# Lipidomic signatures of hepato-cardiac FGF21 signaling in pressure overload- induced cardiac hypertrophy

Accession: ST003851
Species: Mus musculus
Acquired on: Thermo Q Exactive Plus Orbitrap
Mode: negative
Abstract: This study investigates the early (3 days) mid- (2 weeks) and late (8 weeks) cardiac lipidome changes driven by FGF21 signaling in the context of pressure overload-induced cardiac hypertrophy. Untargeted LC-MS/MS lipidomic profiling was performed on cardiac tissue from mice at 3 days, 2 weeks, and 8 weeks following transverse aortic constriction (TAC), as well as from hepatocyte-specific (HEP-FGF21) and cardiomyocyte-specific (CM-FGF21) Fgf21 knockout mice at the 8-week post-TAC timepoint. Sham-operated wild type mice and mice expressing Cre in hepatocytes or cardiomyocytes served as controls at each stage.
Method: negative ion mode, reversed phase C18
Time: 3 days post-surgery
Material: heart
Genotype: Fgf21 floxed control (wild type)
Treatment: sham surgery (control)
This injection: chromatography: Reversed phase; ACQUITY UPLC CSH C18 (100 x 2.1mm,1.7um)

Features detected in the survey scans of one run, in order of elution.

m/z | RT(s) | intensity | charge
1057.7472 | 834 | 8.1e4 | -
1031.7338 | 834 | 6.8e4 | -
858.6246 | 835 | 1.2e5 | -
757.6240 | 835 | 8.4e4 | -
792.5830 | 837 | 2.6e5 | 1
799.5960 | 837 | 2.1e5 | 1
1074.7550 | 837 | 6.5e4 | -
786.6033 | 838 | 2.7e5 | 1
642.5609 | 838 | 2.4e5 | 1
720.5772 | 838 | 1.3e5 | -
760.5877 | 838 | 8.4e4 | -
820.6455 | 839 | 2.3e5 | 1
808.6246 | 839 | 1.9e5 | 1
244.8971 | 839 | 1.8e5 | -
215.8454 | 839 | 1.5e5 | -
171.8843 | 839 | 6.3e4 | -
307.9046 | 839 | 6.2e4 | -
217.8777 | 839 | 1.8e5 | -
846.6610 | 839 | 1.2e5 | 1
256.9065 | 839 | 1.2e5 | -
1055.7338 | 839 | 1.1e5 | 1
701.6063 | 839 | 1.1e5 | 1
161.9125 | 839 | 8.1e4 | -
347.0141 | 839 | 7.1e4 | -
245.0043 | 839 | 6.8e4 | -
260.8993 | 839 | 6.7e4 | -
198.8637 | 840 | 3.2e5 | -
243.9530 | 840 | 1.8e5 | -
782.6086 | 840 | 1.7e5 | 1
190.8584 | 840 | 1.3e5 | -
277.8750 | 840 | 9.0e4 | -
824.6201 | 840 | 8.7e4 | -
192.8555 | 840 | 8.4e4 | -
988.6782 | 841 | 2.2e5 | 1
199.8503 | 841 | 2.0e5 | -
259.9012 | 841 | 2.0e5 | -
201.9400 | 841 | 1.8e5 | -
832.6264 | 841 | 9.7e4 | 1
818.5988 | 841 | 9.0e4 | -
340.9411 | 841 | 7.9e4 | -
704.6212 | 842 | 2.1e5 | 1
893.6688 | 842 | 1.8e5 | 1
385.0114 | 842 | 7.7e4 | -
245.0042 | 842 | 6.7e4 | -
401.8815 | 842 | 1.4e5 | 1
236.9790 | 842 | 6.3e4 | -
836.6188 | 843 | 2.5e5 | 1
806.6088 | 843 | 2.4e5 | 1
900.6719 | 843 | 1.7e5 | 1
1018.7434 | 843 | 1.3e5 | 1
670.5733 | 843 | 1.2e5 | -
691.5683 | 843 | 9.8e4 | 1
962.6876 | 843 | 2.1e5 | 1
848.6965 | 843 | 1.6e5 | 1
202.8564 | 843 | 1.6e5 | -
746.5932 | 843 | 1.4e5 | 1
790.5880 | 843 | 1.0e5 | -
245.8948 | 844 | 1.5e5 | -
219.8323 | 844 | 1.5e5 | -
885.7081 | 845 | 1.8e5 | 1
301.9560 | 845 | 8.8e4 | -
1009.7476 | 845 | 6.5e4 | -
493.0497 | 846 | 6.6e4 | -
435.0275 | 846 | 6.5e4 | -
707.0537 | 846 | 6.3e4 | -
1000.7389 | 848 | 2.1e5 | 1
799.6739 | 848 | 2.0e5 | 1
289.0120 | 848 | 7.9e4 | -
159.8927 | 848 | 7.3e4 | -
549.0181 | 848 | 7.1e4 | -
931.6231 | 848 | 6.3e4 | -
1007.6235 | 848 | 3.0e5 | -
862.6555 | 848 | 2.9e5 | 1
799.6606 | 848 | 2.8e5 | 1
808.6241 | 848 | 1.5e5 | 1
308.9983 | 848 | 1.3e5 | -
611.5651 | 848 | 7.3e4 | -
249.0156 | 848 | 6.9e4 | -
673.0322 | 848 | 6.2e4 | -
782.6073 | 849 | 1.4e5 | 1
812.6199 | 849 | 8.4e4 | -
397.0310 | 849 | 6.4e4 | -
198.9410 | 851 | 1.6e5 | -
1026.7550 | 851 | 1.4e5 | 1
872.6402 | 851 | 2.3e5 | -
781.6151 | 851 | 1.3e5 | -
204.9887 | 851 | 8.6e4 | -
771.6399 | 853 | 1.6e5 | -
760.6083 | 853 | 2.8e5 | -
804.6042 | 853 | 1.2e5 | -
1033.7497 | 853 | 1.1e5 | 1
670.5826 | 853 | 1.0e5 | -
938.6874 | 853 | 8.9e4 | 1
212.9973 | 853 | 8.6e4 | -
413.0061 | 853 | 7.1e4 | -
245.0037 | 853 | 6.9e4 | -
262.9954 | 853 | 6.9e4 | -
812.6087 | 855 | 2.1e5 | 1
774.6029 | 855 | 1.5e5 | -
1076.7702 | 855 | 1.4e5 | 1
192.9885 | 855 | 1.2e5 | -
505.0117 | 855 | 7.9e4 | -
207.0043 | 855 | 7.5e4 | -
281.0058 | 855 | 6.2e4 | -
156.9799 | 856 | 3.1e5 | -
826.6347 | 856 | 2.4e5 | 1
721.5278 | 856 | 1.8e5 | -
218.9881 | 856 | 1.5e5 | -
873.6438 | 856 | 1.2e5 | -
784.6236 | 856 | 1.1e5 | -
620.5916 | 856 | 1.1e5 | -
519.0269 | 856 | 1.0e5 | -
244.9853 | 856 | 8.3e4 | -
230.9884 | 856 | 7.9e4 | -
589.0321 | 856 | 7.2e4 | -
397.0113 | 856 | 6.4e4 | -
509.0245 | 856 | 6.4e4 | -
231.0050 | 856 | 6.3e4 | -
620.6014 | 856 | 2.8e5 | -
778.5885 | 856 | 2.5e5 | -
162.9976 | 856 | 1.1e5 | -
335.0142 | 856 | 1.0e5 | -
395.0155 | 856 | 8.8e4 | -
367.0206 | 856 | 7.8e4 | -
224.9952 | 856 | 7.3e4 | -
445.0320 | 856 | 7.0e4 | -
733.0326 | 856 | 6.3e4 | -
249.0156 | 856 | 6.3e4 | -
873.6800 | 857 | 1.5e5 | -
846.6603 | 857 | 1.2e5 | -
206.9418 | 858 | 1.2e5 | -
718.6372 | 858 | 8.9e4 | -
1057.7499 | 859 | 2.8e5 | 1
200.9393 | 859 | 1.1e5 | -
876.6508 | 859 | 1.1e5 | 1
207.1383 | 859 | 8.9e4 | -
245.0043 | 860 | 6.8e4 | -
760.6084 | 861 | 1.6e5 | 1
714.6091 | 861 | 1.5e5 | -
804.6048 | 861 | 1.1e5 | -
1084.7729 | 861 | 7.6e4 | 1
682.5922 | 861 | 3.0e5 | -
862.7124 | 861 | 2.1e5 | 1
646.6110 | 861 | 7.3e4 | -
212.9974 | 862 | 6.8e4 | -
984.7447 | 862 | 1.3e5 | 1
857.6768 | 862 | 6.7e4 | 1
206.9880 | 863 | 8.8e4 | -
204.9396 | 865 | 2.5e5 | -
876.6708 | 866 | 6.9e4 | 1
694.6376 | 867 | 2.7e5 | 1
808.6151 | 867 | 9.6e4 | -
212.9972 | 868 | 6.2e4 | -
668.6215 | 868 | 2.8e5 | -
782.5984 | 868 | 1.0e5 | 1
902.6878 | 869 | 6.5e4 | 1
341.8850 | 870 | 7.0e4 | -
199.8503 | 870 | 2.8e5 | -
820.6148 | 870 | 1.1e5 | -
826.6244 | 871 | 3.0e5 | -
729.6376 | 871 | 9.0e4 | -
983.7335 | 871 | 7.4e4 | -
198.9036 | 872 | 9.3e4 | -
212.9974 | 872 | 8.2e4 | -
165.8361 | 873 | 2.7e5 | -
748.6080 | 873 | 1.5e5 | -
852.6506 | 873 | 1.4e5 | -
666.6055 | 873 | 9.7e4 | -
243.1602 | 873 | 6.4e4 | -
171.8843 | 874 | 2.4e5 | -
814.6348 | 874 | 2.1e5 | 1
197.8514 | 874 | 1.8e5 | -
758.6082 | 874 | 1.7e5 | 1
784.6238 | 874 | 1.4e5 | 1
216.8799 | 875 | 3.1e5 | -
637.5900 | 875 | 3.1e5 | 1
202.8564 | 875 | 3.0e5 | -
168.8351 | 875 | 3.0e5 | -
341.8581 | 875 | 2.7e5 | -
172.8292 | 875 | 2.5e5 | -
340.9409 | 875 | 2.5e5 | 1
301.9560 | 875 | 2.5e5 | 1
217.9005 | 875 | 2.4e5 | -
941.5220 | 875 | 2.3e5 | -
342.8559 | 875 | 2.1e5 | -
256.9065 | 875 | 2.1e5 | -
339.2007 | 875 | 2.1e5 | -
155.8645 | 875 | 2.0e5 | -
192.9280 | 875 | 2.0e5 | -
167.8333 | 875 | 1.6e5 | -
228.7964 | 875 | 1.6e5 | -
185.9103 | 875 | 1.4e5 | -
895.5567 | 875 | 1.3e5 | -
156.8971 | 875 | 1.2e5 | -
340.8603 | 875 | 1.2e5 | -
209.8221 | 875 | 1.2e5 | -
287.9041 | 875 | 1.2e5 | -
260.8992 | 875 | 1.2e5 | -
581.5272 | 875 | 1.1e5 | 1
343.8535 | 875 | 1.1e5 | -
244.9532 | 875 | 1.1e5 | -
307.9046 | 875 | 1.0e5 | -
173.8680 | 875 | 9.9e4 | -
242.1761 | 875 | 9.5e4 | -
210.9161 | 875 | 9.1e4 | -
174.8280 | 875 | 9.0e4 | -
723.4984 | 875 | 9.0e4 | -
177.9484 | 875 | 8.9e4 | -
183.9257 | 875 | 8.6e4 | -
194.9235 | 875 | 8.4e4 | -
172.8309 | 875 | 7.6e4 | -
671.4674 | 875 | 7.5e4 | -
379.2693 | 875 | 7.5e4 | -
157.8998 | 875 | 6.7e4 | -
719.4672 | 875 | 6.2e4 | -
159.0651 | 875 | 6.2e4 | -
1035.7653 | 876 | 2.6e5 | 1
219.8748 | 876 | 1.9e5 | -
221.8293 | 876 | 1.5e5 | -
195.8544 | 876 | 1.5e5 | -
216.8456 | 876 | 1.3e5 | -
220.8325 | 876 | 1.3e5 | -
194.8526 | 876 | 1.2e5 | -
189.8605 | 876 | 9.6e4 | -
218.8753 | 876 | 9.5e4 | -
213.9104 | 876 | 9.2e4 | -
283.7819 | 876 | 8.6e4 | -
244.9170 | 876 | 7.8e4 | -
173.8813 | 876 | 7.5e4 | -
217.8379 | 876 | 7.0e4 | -
226.9088 | 876 | 6.6e4 | -
191.8560 | 876 | 6.3e4 | -
223.0280 | 877 | 6.9e4 | -
314.8662 | 878 | 9.0e4 | -
176.9972 | 879 | 7.2e4 | -
795.4808 | 880 | 8.3e4 | 2
786.6394 | 880 | 6.2e4 | -
234.8197 | 880 | 9.9e4 | -
212.9973 | 881 | 7.7e4 | -
763.6050 | 882 | 2.1e5 | 1
1004.7710 | 882 | 8.9e4 | 1
890.6875 | 884 | 1.8e5 | 1
887.7244 | 884 | 1.7e5 | 1
916.7035 | 885 | 1.6e5 | 1
682.6367 | 885 | 1.5e5 | 1
212.9972 | 886 | 6.7e4 | -
652.6262 | 886 | 1.1e5 | -
698.6140 | 886 | 1.1e5 | -
1467.9351 | 887 | 1.8e5 | 1
720.6526 | 887 | 1.1e5 | 1
1012.7754 | 888 | 2.1e5 | 1
726.6631 | 888 | 7.3e4 | -
762.6239 | 889 | 1.7e5 | 1
806.6194 | 889 | 9.4e4 | -
212.9974 | 889 | 6.4e4 | -
651.0285 | 889 | 6.3e4 | -
473.2832 | 890 | 1.7e5 | -
648.6336 | 890 | 1.6e5 | 1
648.6222 | 890 | 1.5e5 | -
581.5273 | 890 | 1.4e5 | -
1038.7890 | 890 | 1.1e5 | 1
748.5874 | 890 | 9.4e4 | -
481.3330 | 890 | 9.0e4 | -
747.6311 | 890 | 8.6e4 | 1
746.4724 | 890 | 1.4e5 | 2
1096.7998 | 890 | 1.2e5 | -
1028.7703 | 890 | 1.1e5 | 1
985.7496 | 890 | 1.0e5 | 1
1097.3028 | 890 | 7.6e4 | -
1367.9031 | 890 | 7.3e4 | 1
682.6369 | 892 | 1.6e5 | 1
720.6526 | 894 | 1.4e5 | 1
609.5584 | 894 | 1.3e5 | 1
1011.7653 | 896 | 1.0e5 | -
1037.7812 | 896 | 7.5e4 | -
1394.9222 | 896 | 1.1e5 | 1
192.9886 | 896 | 6.9e4 | -
1156.7273 | 897 | 7.2e4 | 1
1056.8021 | 898 | 2.0e5 | 1
1393.9188 | 898 | 1.3e5 | -
220.8868 | 899 | 3.2e5 | -
222.8839 | 899 | 2.1e5 | -
759.4798 | 899 | 1.2e5 | 2
722.4720 | 899 | 2.5e5 | 2
734.4721 | 899 | 1.9e5 | 2
793.6150 | 899 | 1.6e5 | -
1467.9317 | 899 | 1.1e5 | 1
1259.8508 | 903 | 6.5e4 | -
1433.9499 | 906 | 1.5e5 | 1
879.4595 | 906 | 1.1e5 | 1
779.5817 | 906 | 2.0e5 | 1
892.7416 | 907 | 7.5e4 | -
1369.9180 | 907 | 6.8e4 | 1
772.4876 | 908 | 2.8e5 | 2
696.6523 | 908 | 1.0e5 | -
218.9880 | 908 | 8.2e4 | -
1457.9503 | 909 | 6.9e4 | 1
673.4825 | 910 | 7.9e4 | 1
918.7571 | 910 | 6.7e4 | 1
200.8580 | 910 | 2.4e5 | -
1483.9649 | 910 | 1.8e5 | 1
187.9409 | 910 | 8.1e4 | -
258.9008 | 910 | 6.7e4 | -
226.9944 | 911 | 8.1e4 | -
259.0011 | 911 | 7.6e4 | -
1444.9371 | 911 | 8.1e4 | -
1040.8070 | 912 | 8.5e4 | 1
1013.7799 | 913 | 1.0e5 | -
1476.4230 | 914 | 1.5e5 | 2
362.1218 | 915 | 6.6e4 | -
695.4664 | 915 | 1.1e5 | -
415.2261 | 916 | 6.9e4 | -
1156.3306 | 918 | 1.2e5 | -
1181.3381 | 918 | 6.6e4 | 2
220.8866 | 919 | 2.7e5 | -
585.0195 | 919 | 6.9e4 | -
1156.8327 | 919 | 6.7e4 | -
1169.3391 | 919 | 6.5e4 | -
722.6674 | 920 | 1.9e5 | 1
1409.9501 | 920 | 1.6e5 | 1
1211.3495 | 920 | 1.0e5 | -
1236.3567 | 922 | 8.8e4 | 1
473.2829 | 923 | 1.3e5 | 1
220.8868 | 924 | 2.9e5 | -
222.8839 | 924 | 1.9e5 | -
1461.9808 | 926 | 2.3e5 | 1
258.9008 | 926 | 1.4e5 | -
201.8582 | 926 | 9.8e4 | -
218.9880 | 926 | 8.9e4 | -
351.0092 | 926 | 6.2e4 | -
633.0374 | 927 | 6.4e4 | -
383.0158 | 927 | 6.2e4 | -
192.9884 | 927 | 7.2e4 | -
1485.9807 | 928 | 7.1e4 | 1
481.3329 | 928 | 6.6e4 | 1
209.0035 | 929 | 6.5e4 | -
711.4793 | 931 | 2.5e5 | 2
1478.4392 | 931 | 8.7e4 | 2
1199.8565 | 931 | 8.2e4 | 2
805.6248 | 931 | 6.4e4 | -
1212.8628 | 931 | 1.5e5 | 2
1481.9826 | 932 | 2.2e5 | 1
1479.9437 | 933 | 1.1e5 | -
921.7756 | 933 | 8.2e4 | -
224.9953 | 934 | 6.6e4 | -
833.4757 | 934 | 1.3e5 | -
946.7879 | 935 | 1.9e5 | 1
200.8579 | 936 | 2.3e5 | -
846.7561 | 936 | 1.1e5 | 1
200.1185 | 936 | 7.0e4 | -
749.4951 | 937 | 2.0e5 | 2
739.0003 | 937 | 1.1e5 | -
834.4789 | 937 | 9.0e4 | -
1187.8553 | 939 | 9.8e4 | 2
1411.9667 | 939 | 1.3e5 | 1
1198.8798 | 940 | 2.4e5 | 1
762.5031 | 940 | 1.3e5 | 2
1437.9818 | 940 | 3.1e5 | 1
1224.8951 | 941 | 1.7e5 | 1
862.6851 | 942 | 9.9e4 | -
863.6892 | 942 | 9.5e4 | -
1407.9715 | 945 | 2.9e5 | 1
1433.9869 | 945 | 1.9e5 | 1
258.9009 | 945 | 1.4e5 | -
1242.9055 | 945 | 8.6e4 | 1
1373.9496 | 945 | 7.8e4 | 1
473.2831 | 946 | 8.5e4 | -
218.9880 | 947 | 8.3e4 | -
483.0089 | 947 | 6.8e4 | -
1189.8703 | 948 | 1.1e5 | 2
712.9895 | 948 | 1.1e5 | 2
1480.4546 | 948 | 8.7e4 | 1
1480.9565 | 949 | 7.3e4 | 2
712.4873 | 950 | 1.1e5 | 1
1214.8784 | 952 | 6.6e4 | 2
727.0012 | 956 | 1.3e5 | -
1177.8700 | 956 | 8.5e4 | 2
1413.9821 | 956 | 8.2e4 | 1
752.5148 | 956 | 6.3e4 | -
1439.9978 | 957 | 1.3e5 | 1
737.9973 | 957 | 7.9e4 | -
948.8043 | 957 | 1.8e5 | 1
1461.0034 | 957 | 7.8e4 | -
752.0125 | 958 | 1.2e5 | -
1100.8280 | 959 | 2.4e5 | 1
1466.0129 | 959 | 2.7e5 | 1
724.4874 | 959 | 2.2e5 | 2
1189.8709 | 959 | 1.3e5 | 2
763.5112 | 959 | 1.2e5 | 2
750.5033 | 959 | 6.6e4 | 2
974.8200 | 960 | 2.0e5 | 1
201.8582 | 960 | 1.8e5 | -
723.4803 | 960 | 1.5e5 | 2
751.5111 | 960 | 1.4e5 | -
224.8810 | 960 | 9.2e4 | -
737.4959 | 960 | 8.7e4 | -
747.4806 | 960 | 6.9e4 | 2
216.8532 | 960 | 6.7e4 | -
732.5038 | 960 | 6.5e4 | 2
177.8589 | 960 | 6.4e4 | -
